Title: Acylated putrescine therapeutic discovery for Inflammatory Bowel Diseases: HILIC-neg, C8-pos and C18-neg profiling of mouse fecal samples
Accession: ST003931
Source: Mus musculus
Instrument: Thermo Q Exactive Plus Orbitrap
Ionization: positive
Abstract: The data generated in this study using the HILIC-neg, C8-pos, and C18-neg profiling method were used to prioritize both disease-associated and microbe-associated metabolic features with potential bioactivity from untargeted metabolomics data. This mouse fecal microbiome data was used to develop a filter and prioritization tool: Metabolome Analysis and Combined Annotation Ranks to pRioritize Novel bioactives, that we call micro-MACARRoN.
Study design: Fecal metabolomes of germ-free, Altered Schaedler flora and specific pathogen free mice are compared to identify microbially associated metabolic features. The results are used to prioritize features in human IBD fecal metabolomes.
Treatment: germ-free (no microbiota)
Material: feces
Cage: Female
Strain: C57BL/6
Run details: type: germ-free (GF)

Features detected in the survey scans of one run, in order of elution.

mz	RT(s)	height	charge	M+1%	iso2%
686.642	629	6.9e5	1	45	-
502.316	630	5.7e5	1	31	-
636.556	630	4.5e5	-	-	-
741.599	630	4.0e5	1	47	13
634.540	630	3.2e5	-	-	-
485.289	630	3.0e5	1	27	-
612.593	631	3.3e5	1	40	-
886.749	631	7.4e5	1	60	-
638.572	631	3.0e5	-	-	-
700.658	631	5.4e5	1	50	-
678.675	632	5.4e5	1	51	-
891.705	632	5.4e5	-	-	-
701.606	632	5.2e5	1	44	-
696.651	632	4.1e5	1	49	-
919.736	634	9.8e5	1	62	24
762.660	634	4.0e5	1	52	-
865.689	634	4.8e5	1	58	-
550.556	634	3.6e5	1	41	-
914.780	635	7.2e5	1	58	22
869.722	635	7.9e5	1	61	19
864.766	635	7.0e5	1	58	18
829.705	635	3.7e5	1	63	22
576.572	636	4.2e5	1	41	-
502.316	636	3.1e5	-	-	-
581.527	636	3.3e5	-	-	-
702.673	637	7.2e5	1	49	12
680.691	638	1.1e6	1	47	10
712.644	638	5.6e5	1	57	-
502.316	638	5.3e5	-	-	-
636.556	638	4.6e5	-	-	-
634.541	638	3.2e5	-	-	-
819.628	638	6.3e5	1	67	-
841.610	638	1.2e6	1	61	17
836.655	638	9.9e5	1	61	19
850.670	638	3.1e5	1	61	24
857.584	638	3.0e5	1	52	-
831.664	639	3.6e5	1	66	21
832.240	639	6.8e5	1	77	66
666.582	640	4.3e5	1	45	14
700.658	641	9.1e5	1	48	-
